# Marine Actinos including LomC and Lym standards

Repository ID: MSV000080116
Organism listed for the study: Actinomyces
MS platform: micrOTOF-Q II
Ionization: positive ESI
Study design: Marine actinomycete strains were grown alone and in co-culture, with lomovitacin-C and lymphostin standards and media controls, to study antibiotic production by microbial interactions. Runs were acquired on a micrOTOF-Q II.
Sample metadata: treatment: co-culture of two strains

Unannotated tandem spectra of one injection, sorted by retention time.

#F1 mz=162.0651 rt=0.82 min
93.040, 47;
105.070, 47;
107.045, 28;
116.042, 24;
117.056, 121;
118.052, 61;
120.058, 999;
121.058, 57;
130.063, 43;
131.066, 39;
144.060, 121;
145.050, 55;
146.058, 36;
147.103, 37;
160.098, 29

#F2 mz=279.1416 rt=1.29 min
119.055, 34;
120.079, 35;
121.029, 75;
132.079, 43;
147.094, 999;
148.097, 144;
149.021, 376;
164.100, 128;
165.099, 65;
196.066, 56;
233.087, 43;
259.069, 50

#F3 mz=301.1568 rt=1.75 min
98.070, 42;
136.062, 57;
163.073, 190;
165.090, 999;
166.087, 52;
177.093, 92;
185.072, 57;
195.094, 70;
209.117, 47;
211.086, 119;
212.092, 42;
227.093, 57;
235.093, 40;
236.092, 38;
239.085, 97;
255.118, 42;
283.110, 164;
285.123, 88

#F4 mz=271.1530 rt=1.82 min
98.067, 148;
114.090, 102;
136.067, 142;
138.080, 142;
163.077, 157;
165.089, 999;
182.087, 107;
195.095, 345;
207.091, 94;
209.112, 231;
211.148, 366;
225.094, 144;
232.074, 105;
237.104, 262;
241.121, 116;
242.101, 102;
255.111, 144;
257.144, 109

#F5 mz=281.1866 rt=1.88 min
100.040, 211;
102.091, 999;
103.092, 70;
112.040, 71;
120.081, 64;
130.066, 160;
137.104, 100;
138.096, 77;
144.102, 115;
149.023, 172;
177.095, 79;
196.066, 81;
201.124, 318;
206.090, 70;
221.108, 107;
237.103, 132;
243.132, 79;
249.103, 318

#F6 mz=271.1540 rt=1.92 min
91.060, 62;
98.062, 83;
114.097, 96;
123.062, 79;
138.075, 168;
154.077, 184;
163.074, 88;
165.091, 999;
166.095, 197;
181.079, 64;
183.150, 174;
209.102, 72;
211.144, 755;
212.145, 96;
225.117, 67;
232.077, 79;
247.072, 69;
255.090, 93

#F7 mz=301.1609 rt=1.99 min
98.072, 33;
136.060, 51;
138.079, 33;
163.073, 290;
164.072, 27;
165.090, 999;
166.090, 62;
177.089, 32;
185.073, 28;
195.102, 57;
211.089, 103;
235.088, 48;
239.086, 50;
241.138, 49;
247.088, 33;
265.103, 25;
283.111, 147;
284.113, 31

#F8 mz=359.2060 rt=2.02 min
98.061, 70;
150.082, 76;
163.074, 125;
165.085, 77;
170.088, 58;
177.091, 999;
211.065, 65;
211.145, 174;
212.149, 61;
229.084, 62;
253.145, 149;
267.081, 75;
275.057, 65;
288.093, 58;
297.139, 106;
315.141, 65;
322.173, 62;
357.262, 77

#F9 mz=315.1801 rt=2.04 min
96.062, 103;
103.056, 101;
125.106, 134;
130.068, 103;
160.050, 143;
163.077, 999;
164.078, 214;
177.094, 267;
188.052, 107;
189.062, 122;
209.110, 160;
225.109, 101;
237.101, 143;
265.104, 105;
271.129, 113;
289.133, 105;
291.118, 126;
299.115, 130

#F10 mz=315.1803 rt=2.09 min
130.067, 44;
143.004, 59;
146.055, 45;
163.073, 999;
164.075, 106;
165.080, 54;
167.065, 54;
177.092, 216;
179.030, 48;
195.105, 49;
197.082, 50;
215.079, 45;
227.087, 50;
237.100, 45;
239.100, 53;
243.070, 67;
264.090, 52;
283.088, 44

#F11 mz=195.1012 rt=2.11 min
91.051, 156;
105.067, 95;
107.058, 82;
110.059, 78;
121.074, 119;
125.110, 74;
129.072, 70;
129.995, 80;
136.081, 88;
137.117, 95;
138.096, 92;
149.107, 999;
150.115, 154;
165.090, 284;
167.072, 76;
178.141, 88;
179.039, 127;
195.099, 74

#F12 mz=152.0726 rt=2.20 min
91.052, 78;
92.042, 146;
93.056, 999;
94.058, 72;
103.018, 421;
104.022, 39;
105.035, 30;
106.068, 23;
107.066, 28;
111.046, 38;
119.014, 876;
120.025, 712;
121.033, 63;
135.045, 308;
136.042, 34;
137.048, 50;
138.031, 24;
152.071, 323

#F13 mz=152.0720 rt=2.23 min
91.055, 156;
92.043, 113;
93.057, 855;
94.055, 46;
103.019, 479;
104.018, 37;
105.038, 117;
107.077, 79;
110.066, 37;
118.048, 57;
119.013, 999;
120.025, 652;
121.045, 128;
135.047, 349;
136.049, 63;
137.041, 131;
150.082, 35

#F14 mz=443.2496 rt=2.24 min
102.092, 161;
120.079, 133;
144.101, 261;
165.098, 97;
177.098, 151;
185.106, 119;
200.075, 215;
201.121, 280;
217.133, 141;
221.097, 141;
222.102, 105;
233.054, 88;
239.085, 290;
240.076, 88;
243.136, 183;
245.129, 999;
283.133, 92;
320.154, 109

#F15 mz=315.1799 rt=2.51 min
161.015, 59;
163.074, 999;
164.078, 123;
165.091, 48;
175.083, 60;
177.089, 294;
185.126, 60;
209.115, 123;
213.100, 54;
214.101, 49;
215.105, 103;
231.099, 89;
243.102, 132;
245.111, 53;
311.140, 196;
312.142, 56;
313.148, 87;
315.179, 81

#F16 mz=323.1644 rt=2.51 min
124.994, 256;
143.003, 384;
148.063, 71;
161.014, 520;
173.054, 141;
177.047, 74;
179.023, 823;
180.028, 70;
191.062, 133;
209.074, 210;
211.065, 202;
222.104, 999;
229.077, 331;
241.075, 141;
247.087, 224;
259.086, 451;
277.100, 271;
278.100, 67

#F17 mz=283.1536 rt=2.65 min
96.052, 139;
121.050, 119;
123.070, 119;
136.087, 119;
144.085, 156;
148.062, 388;
165.100, 152;
166.076, 104;
167.062, 143;
177.087, 837;
178.090, 115;
181.052, 104;
185.074, 147;
196.068, 999;
197.068, 331;
208.062, 620;
247.086, 111;
264.124, 234

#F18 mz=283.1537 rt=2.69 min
121.051, 66;
130.071, 132;
148.064, 212;
149.064, 94;
177.089, 999;
178.085, 66;
196.067, 661;
198.065, 127;
200.058, 64;
208.069, 310;
209.066, 191;
210.103, 107;
221.081, 76;
223.079, 72;
247.073, 107;
253.130, 86;
265.124, 82;
281.172, 74

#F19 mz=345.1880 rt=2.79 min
122.090, 41;
132.066, 26;
158.034, 109;
163.075, 814;
164.074, 64;
165.095, 36;
177.089, 999;
178.092, 61;
186.035, 69;
204.045, 46;
206.063, 32;
207.101, 49;
209.120, 40;
218.057, 150;
239.125, 61;
250.101, 32;
253.139, 82;
268.113, 34

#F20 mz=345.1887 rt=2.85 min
91.051, 129;
93.066, 100;
122.094, 200;
150.091, 123;
158.036, 244;
163.073, 981;
165.092, 151;
172.108, 87;
177.091, 999;
186.033, 271;
204.041, 198;
206.056, 140;
209.112, 113;
218.059, 673;
219.065, 100;
239.122, 94;
250.093, 229;
286.123, 179

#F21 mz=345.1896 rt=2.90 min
122.065, 42;
158.037, 165;
163.074, 999;
164.074, 126;
165.083, 55;
168.064, 37;
176.044, 39;
177.089, 465;
179.106, 43;
186.036, 100;
204.045, 105;
206.054, 77;
207.103, 42;
209.115, 115;
218.060, 272;
239.128, 70;
250.101, 45;
285.172, 46

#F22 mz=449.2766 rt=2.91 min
107.051, 252;
128.119, 230;
156.114, 999;
157.115, 121;
165.088, 78;
177.091, 642;
207.099, 257;
253.139, 119;
276.158, 313;
283.152, 150;
294.180, 130;
372.217, 80;
386.244, 390;
387.250, 98;
414.244, 141;
432.255, 83;
433.253, 93;
449.279, 420

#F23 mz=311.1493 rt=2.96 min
121.066, 100;
126.093, 69;
163.067, 196;
164.077, 72;
165.088, 143;
177.083, 285;
186.040, 96;
195.020, 72;
195.089, 89;
205.083, 83;
206.081, 87;
207.095, 112;
234.101, 72;
263.081, 480;
264.087, 98;
279.047, 78;
309.163, 76;
311.148, 999

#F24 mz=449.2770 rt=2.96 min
86.102, 48;
107.054, 57;
151.077, 48;
156.116, 190;
177.089, 999;
207.100, 506;
213.087, 53;
239.067, 44;
253.141, 145;
276.164, 48;
283.154, 233;
285.093, 47;
293.144, 80;
294.183, 49;
329.192, 122;
386.241, 62;
414.235, 75;
447.289, 205

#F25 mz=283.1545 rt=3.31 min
96.055, 81;
118.059, 72;
127.051, 54;
136.062, 101;
143.052, 83;
145.083, 56;
150.085, 68;
163.077, 113;
164.024, 70;
165.086, 222;
167.063, 64;
177.090, 999;
178.093, 87;
179.051, 85;
196.116, 68;
199.081, 87;
207.084, 77;
253.147, 141

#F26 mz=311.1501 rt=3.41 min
93.067, 41;
124.083, 46;
125.073, 40;
139.086, 55;
149.095, 56;
163.075, 157;
165.088, 369;
177.090, 376;
178.086, 42;
185.064, 38;
207.099, 54;
209.118, 62;
211.139, 38;
283.156, 37;
298.042, 47;
309.090, 41;
309.176, 55;
311.148, 999

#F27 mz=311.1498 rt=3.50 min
110.056, 78;
121.094, 69;
163.070, 359;
165.090, 289;
166.099, 81;
167.056, 80;
177.090, 547;
185.080, 118;
204.038, 70;
207.101, 88;
209.117, 148;
241.052, 113;
243.061, 72;
265.095, 70;
270.122, 71;
271.142, 69;
309.176, 136;
311.150, 999

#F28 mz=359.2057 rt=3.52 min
100.042, 92;
102.090, 143;
105.077, 66;
109.066, 162;
127.077, 103;
148.070, 65;
167.111, 64;
177.090, 999;
185.114, 80;
198.130, 73;
207.103, 65;
243.061, 87;
253.145, 264;
254.145, 83;
271.161, 93;
272.146, 74;
280.239, 75;
322.097, 80

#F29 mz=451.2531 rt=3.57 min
177.091, 999;
178.091, 61;
193.120, 16;
207.101, 254;
208.104, 29;
223.132, 17;
253.144, 76;
254.145, 14;
283.153, 100;
284.155, 15;
329.195, 36

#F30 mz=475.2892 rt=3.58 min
102.090, 150;
163.075, 355;
177.092, 292;
207.101, 300;
221.112, 150;
273.218, 253;
277.146, 350;
287.161, 469;
305.171, 207;
317.174, 149;
331.185, 289;
349.189, 137;
351.175, 184;
381.192, 268;
411.205, 300;
413.219, 209;
443.225, 300;
473.235, 999

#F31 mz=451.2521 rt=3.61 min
119.089, 19;
163.074, 65;
165.097, 31;
177.090, 999;
178.093, 103;
193.112, 25;
207.101, 420;
208.105, 30;
209.116, 35;
223.133, 37;
239.126, 25;
253.142, 253;
254.153, 30;
283.152, 362;
284.156, 61;
313.172, 19;
329.192, 68;
369.174, 22

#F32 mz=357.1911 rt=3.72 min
99.081, 312;
107.083, 147;
109.066, 448;
127.076, 97;
143.002, 91;
163.074, 135;
165.090, 121;
177.089, 478;
185.121, 211;
197.072, 142;
253.146, 999;
254.147, 112;
271.153, 650;
272.154, 100;
296.120, 91;
319.221, 98;
339.188, 112;
355.288, 119

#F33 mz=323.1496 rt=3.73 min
148.061, 12;
163.074, 377;
164.075, 18;
165.088, 76;
177.090, 999;
178.091, 71;
195.101, 46;
207.100, 277;
208.105, 30;
209.116, 48;
225.118, 46;
239.130, 75;
241.141, 18;
253.141, 28;
269.133, 12;
271.145, 18;
283.152, 32;
323.152, 20

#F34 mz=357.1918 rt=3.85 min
99.082, 525;
100.077, 102;
102.091, 246;
109.066, 396;
127.074, 249;
163.081, 183;
165.091, 114;
177.090, 291;
185.115, 285;
201.122, 140;
223.139, 98;
253.147, 999;
254.154, 156;
271.154, 887;
272.166, 226;
280.227, 175;
339.181, 102;
355.292, 124

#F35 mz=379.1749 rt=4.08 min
102.090, 15;
109.030, 14;
165.090, 11;
168.098, 10;
177.092, 25;
201.124, 19;
226.224, 11;
227.208, 11;
247.078, 14;
270.241, 68;
271.151, 11;
271.248, 125;
272.167, 16;
293.133, 87;
318.667, 11;
359.191, 11;
377.210, 14;
379.173, 999

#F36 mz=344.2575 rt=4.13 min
95.083, 162;
100.041, 264;
102.093, 817;
109.109, 132;
112.042, 141;
154.089, 126;
163.074, 321;
165.105, 152;
177.088, 682;
201.125, 999;
207.100, 396;
239.126, 179;
240.231, 149;
253.150, 132;
270.242, 153;
283.150, 171;
305.219, 199;
319.233, 517

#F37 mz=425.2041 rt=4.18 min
124.992, 261;
143.003, 255;
161.014, 378;
179.023, 731;
185.117, 160;
247.101, 365;
253.145, 126;
259.088, 220;
279.094, 215;
290.129, 656;
297.103, 526;
309.100, 276;
315.116, 130;
327.112, 854;
328.115, 118;
395.138, 999;
396.142, 163;
413.150, 211

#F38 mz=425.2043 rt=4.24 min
99.078, 153;
109.067, 194;
127.075, 153;
163.073, 140;
177.090, 204;
179.031, 114;
185.120, 324;
201.125, 111;
207.113, 147;
239.129, 145;
253.144, 999;
254.145, 196;
281.083, 136;
309.080, 128;
311.186, 120;
327.106, 134;
339.177, 235;
418.778, 124

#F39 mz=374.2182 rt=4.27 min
97.070, 38;
99.080, 147;
102.092, 38;
163.076, 45;
165.100, 38;
177.087, 65;
179.027, 40;
185.123, 35;
201.115, 34;
207.101, 60;
253.144, 733;
254.146, 83;
271.155, 999;
272.161, 194;
308.263, 64;
339.182, 162;
340.186, 44;
372.249, 44

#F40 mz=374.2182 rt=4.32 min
99.081, 181;
102.087, 48;
109.101, 42;
143.000, 41;
150.066, 42;
163.076, 56;
177.085, 56;
179.027, 83;
201.125, 57;
207.105, 44;
253.146, 679;
254.149, 157;
271.157, 999;
272.156, 164;
280.271, 65;
339.187, 158;
340.188, 59;
371.264, 40

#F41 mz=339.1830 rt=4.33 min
163.073, 89;
177.091, 999;
178.084, 184;
179.099, 67;
207.103, 161;
209.060, 69;
211.050, 78;
229.153, 70;
253.143, 85;
263.077, 117;
283.159, 121;
291.060, 146;
303.059, 74;
317.178, 69;
319.060, 630;
320.066, 166;
337.072, 237;
337.235, 92

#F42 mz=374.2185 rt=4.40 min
87.051, 49;
99.082, 295;
102.091, 97;
143.004, 70;
161.013, 89;
177.092, 112;
179.031, 47;
201.119, 80;
207.098, 40;
253.145, 946;
254.149, 66;
259.083, 86;
271.156, 999;
272.157, 188;
308.251, 54;
327.110, 123;
339.178, 274;
340.191, 63

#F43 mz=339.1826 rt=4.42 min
133.113, 57;
149.024, 52;
150.061, 55;
163.073, 130;
177.089, 999;
178.095, 107;
179.039, 58;
207.106, 201;
223.132, 59;
237.129, 52;
239.040, 42;
239.138, 59;
240.073, 59;
253.138, 170;
263.067, 72;
267.144, 46;
319.062, 156;
337.091, 43

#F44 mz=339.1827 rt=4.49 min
99.083, 105;
163.077, 73;
176.988, 70;
177.089, 999;
178.093, 65;
191.106, 99;
207.102, 229;
209.115, 114;
223.134, 126;
253.148, 150;
254.153, 64;
257.132, 110;
283.156, 101;
291.067, 86;
319.060, 259;
320.064, 99;
321.068, 83;
337.073, 73

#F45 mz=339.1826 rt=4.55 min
103.075, 62;
163.080, 74;
177.091, 864;
178.093, 176;
207.102, 239;
223.134, 42;
235.078, 69;
253.139, 200;
254.144, 46;
263.076, 86;
264.069, 54;
276.035, 48;
283.160, 55;
291.059, 149;
319.061, 999;
320.065, 263;
337.080, 129;
337.231, 43

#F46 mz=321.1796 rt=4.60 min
95.083, 21;
96.047, 25;
102.088, 24;
123.100, 13;
150.084, 24;
177.088, 999;
178.090, 132;
180.098, 24;
202.114, 19;
207.100, 265;
208.090, 15;
223.133, 108;
229.076, 18;
244.075, 13;
253.142, 112;
254.139, 34;
265.195, 15;
283.154, 101

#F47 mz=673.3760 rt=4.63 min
177.089, 999;
178.091, 79;
193.114, 20;
201.124, 43;
202.123, 19;
207.100, 577;
208.105, 67;
253.145, 115;
254.151, 32;
271.154, 40;
283.153, 360;
284.155, 44;
315.299, 27;
316.292, 28;
319.231, 37;
329.198, 37;
379.174, 33;
413.151, 29

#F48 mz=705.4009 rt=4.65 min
102.093, 32;
177.090, 999;
178.093, 87;
201.124, 124;
207.099, 624;
208.100, 66;
253.142, 102;
283.153, 421;
284.156, 92;
298.277, 34;
305.222, 58;
329.197, 51;
349.178, 37;
379.173, 120;
380.179, 36;
397.303, 63;
401.244, 52;
413.144, 40

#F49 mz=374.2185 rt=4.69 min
99.079, 134;
100.037, 56;
102.091, 71;
143.003, 65;
161.009, 112;
179.025, 92;
201.135, 58;
253.146, 993;
254.149, 85;
268.264, 264;
269.264, 54;
271.156, 999;
272.158, 138;
318.201, 80;
327.122, 56;
339.185, 153;
340.190, 63;
345.120, 55

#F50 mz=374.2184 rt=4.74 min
95.086, 17;
99.081, 54;
102.092, 38;
109.066, 30;
124.988, 20;
143.007, 21;
161.006, 22;
179.029, 24;
211.209, 24;
253.144, 380;
254.149, 63;
268.264, 999;
269.266, 248;
270.267, 30;
271.155, 401;
272.160, 47;
339.180, 65;
340.189, 15

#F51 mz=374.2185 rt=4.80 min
99.080, 226;
102.095, 82;
121.100, 48;
124.995, 51;
143.002, 61;
161.015, 49;
179.024, 107;
241.080, 51;
253.146, 871;
254.148, 109;
259.079, 64;
268.265, 73;
271.156, 999;
272.159, 170;
319.229, 38;
327.116, 69;
339.184, 166;
340.187, 68

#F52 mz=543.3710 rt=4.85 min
100.039, 32;
102.093, 72;
165.101, 36;
201.126, 551;
202.128, 53;
253.146, 36;
260.181, 138;
271.154, 70;
312.291, 81;
319.237, 999;
320.241, 161;
365.282, 67;
365.777, 33;
401.241, 117;
411.322, 283;
412.326, 62;
519.349, 257;
520.353, 55

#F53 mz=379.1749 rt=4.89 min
102.091, 350;
112.043, 76;
113.006, 157;
114.097, 62;
137.127, 60;
138.093, 49;
155.113, 44;
161.136, 76;
165.101, 65;
177.096, 131;
201.121, 435;
202.126, 90;
253.132, 62;
293.136, 46;
298.272, 93;
319.243, 82;
320.224, 49;
379.170, 999

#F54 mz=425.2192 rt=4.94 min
99.081, 120;
109.066, 268;
110.071, 42;
127.075, 148;
128.081, 28;
177.093, 29;
185.119, 384;
186.120, 45;
187.127, 14;
207.100, 17;
253.147, 999;
254.148, 225;
255.150, 37;
293.177, 22;
321.170, 56;
339.183, 80;
340.193, 31;
423.315, 17

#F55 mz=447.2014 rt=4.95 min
109.066, 31;
127.081, 23;
177.101, 30;
207.111, 27;
242.112, 20;
253.143, 117;
254.150, 44;
255.157, 30;
293.149, 51;
339.185, 27;
361.168, 42;
362.153, 21;
385.091, 25;
405.177, 29;
419.180, 35;
421.150, 36;
445.322, 32;
447.198, 999

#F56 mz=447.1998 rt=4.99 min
105.072, 21;
123.126, 19;
127.077, 19;
207.100, 22;
253.142, 131;
254.144, 29;
259.203, 22;
283.168, 23;
293.135, 67;
339.182, 26;
340.184, 28;
361.165, 63;
401.168, 20;
419.173, 43;
421.136, 24;
437.190, 33;
445.305, 54;
447.199, 999

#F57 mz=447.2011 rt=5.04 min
107.087, 19;
111.088, 14;
123.114, 17;
133.109, 17;
207.107, 14;
213.159, 16;
253.148, 131;
254.150, 30;
293.141, 52;
294.129, 25;
339.184, 27;
361.163, 62;
362.171, 17;
382.283, 14;
419.179, 30;
437.190, 14;
445.316, 41;
447.202, 999

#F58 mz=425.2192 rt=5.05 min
99.081, 98;
109.066, 240;
110.067, 34;
121.106, 13;
127.078, 152;
137.063, 20;
168.104, 12;
177.088, 14;
185.119, 280;
186.128, 45;
253.146, 999;
254.150, 174;
255.151, 22;
321.171, 42;
339.181, 119;
340.192, 18;
381.204, 19;
399.208, 22

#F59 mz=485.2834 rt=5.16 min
98.984, 39;
109.066, 56;
127.080, 37;
155.012, 36;
177.090, 215;
185.117, 98;
207.100, 130;
253.146, 999;
254.151, 166;
283.154, 63;
313.277, 723;
314.283, 121;
315.284, 39;
321.177, 55;
339.184, 71;
340.184, 75;
419.179, 67;
437.189, 56

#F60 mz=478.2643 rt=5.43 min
109.108, 67;
111.042, 73;
145.101, 93;
177.088, 151;
207.101, 215;
253.140, 163;
265.187, 99;
271.187, 81;
283.155, 175;
285.174, 76;
291.230, 75;
308.299, 91;
339.290, 999;
340.294, 72;
433.198, 96;
451.185, 70;
454.170, 69;
462.312, 76

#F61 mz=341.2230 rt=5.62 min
91.054, 309;
95.083, 328;
105.033, 999;
107.074, 158;
111.080, 202;
117.069, 107;
121.099, 125;
139.076, 125;
163.075, 136;
171.006, 132;
221.186, 109;
249.222, 116;
250.230, 103;
253.150, 243;
254.151, 120;
267.239, 200;
277.223, 107;
295.227, 392

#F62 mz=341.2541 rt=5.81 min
95.084, 237;
105.070, 168;
107.077, 324;
109.099, 259;
119.086, 237;
147.114, 259;
153.120, 171;
171.015, 208;
219.212, 157;
221.193, 248;
237.197, 168;
267.229, 448;
275.156, 164;
279.219, 237;
283.269, 288;
295.227, 408;
301.144, 999;
307.244, 164

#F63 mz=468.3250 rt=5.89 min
102.073, 83;
133.088, 347;
177.111, 96;
251.083, 75;
277.108, 107;
283.170, 84;
284.188, 77;
289.165, 162;
301.271, 91;
333.191, 237;
375.202, 84;
377.225, 88;
378.213, 65;
421.241, 83;
443.283, 98;
465.288, 999;
465.793, 442;
466.288, 255

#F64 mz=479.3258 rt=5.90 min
133.089, 176;
161.139, 120;
283.181, 170;
285.195, 99;
289.155, 184;
302.291, 102;
333.198, 294;
377.216, 199;
401.341, 128;
415.346, 97;
419.224, 130;
425.342, 446;
426.346, 121;
443.352, 999;
444.357, 324;
475.808, 133;
476.322, 255;
477.261, 839

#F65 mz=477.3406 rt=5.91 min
102.063, 47;
177.096, 78;
253.158, 47;
285.191, 43;
301.291, 115;
343.304, 47;
354.333, 146;
401.343, 76;
407.335, 58;
425.340, 197;
428.342, 44;
443.356, 533;
444.359, 102;
461.354, 62;
473.344, 218;
474.349, 681;
475.315, 999;
475.807, 396

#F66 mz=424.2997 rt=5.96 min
89.059, 60;
109.098, 63;
133.083, 83;
163.074, 72;
177.088, 163;
223.117, 60;
229.064, 52;
253.147, 66;
274.166, 49;
283.166, 51;
313.272, 129;
315.187, 78;
324.332, 999;
325.334, 129;
421.269, 723;
421.774, 292;
422.280, 85;
422.759, 72

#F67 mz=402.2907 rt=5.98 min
135.113, 18;
177.097, 20;
181.040, 27;
233.086, 17;
237.106, 19;
251.084, 31;
255.085, 22;
274.181, 88;
331.198, 17;
365.140, 30;
377.230, 41;
377.752, 33;
392.745, 22;
393.230, 35;
399.307, 999;
399.755, 204;
400.312, 480;
400.753, 25

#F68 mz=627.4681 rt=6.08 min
95.084, 263;
105.071, 229;
107.085, 199;
109.101, 210;
133.100, 327;
145.101, 193;
275.277, 232;
333.281, 216;
367.335, 251;
381.357, 390;
385.349, 411;
399.362, 290;
409.347, 623;
410.353, 225;
427.358, 999;
428.361, 384;
445.369, 926;
446.377, 241

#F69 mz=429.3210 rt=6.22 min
133.090, 23;
176.133, 15;
177.097, 49;
199.150, 16;
207.093, 54;
239.118, 31;
249.134, 21;
253.144, 16;
277.092, 15;
283.159, 20;
292.152, 16;
369.134, 36;
393.358, 19;
406.273, 22;
406.755, 18;
411.356, 21;
412.365, 18;
429.319, 999

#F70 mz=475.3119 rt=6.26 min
133.087, 9;
191.182, 5;
289.163, 11;
333.192, 13;
361.150, 7;
377.214, 10;
472.298, 78;
472.800, 39;
473.331, 35;
473.790, 7;
475.308, 999

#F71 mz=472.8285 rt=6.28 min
154.090, 380;
170.120, 389;
191.180, 999;
207.182, 398;
214.154, 433;
214.229, 486;
249.192, 539;
300.286, 875;
307.105, 486;
333.201, 557;
361.156, 849;
377.216, 398;
406.762, 442;
417.233, 592;
423.308, 619;
453.341, 513;
454.383, 840;
455.399, 601

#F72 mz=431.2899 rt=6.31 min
95.085, 82;
109.099, 74;
121.101, 95;
135.117, 71;
145.099, 117;
159.121, 85;
172.124, 105;
311.310, 75;
327.297, 82;
333.187, 72;
395.372, 271;
406.266, 86;
413.376, 403;
414.382, 121;
428.270, 999;
428.772, 495;
429.313, 337;
429.766, 86

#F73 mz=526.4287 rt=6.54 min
133.088, 558;
161.066, 235;
177.102, 390;
253.254, 979;
281.255, 431;
283.174, 390;
289.166, 373;
327.207, 464;
328.203, 239;
333.186, 572;
334.187, 252;
349.270, 730;
377.212, 568;
413.281, 326;
501.325, 252;
523.336, 959;
523.836, 999;
524.335, 518

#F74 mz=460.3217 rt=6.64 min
153.095, 173;
289.167, 378;
333.203, 310;
375.206, 137;
377.216, 236;
415.346, 246;
419.229, 135;
421.238, 168;
437.235, 171;
457.323, 999;
457.795, 674;
458.329, 436
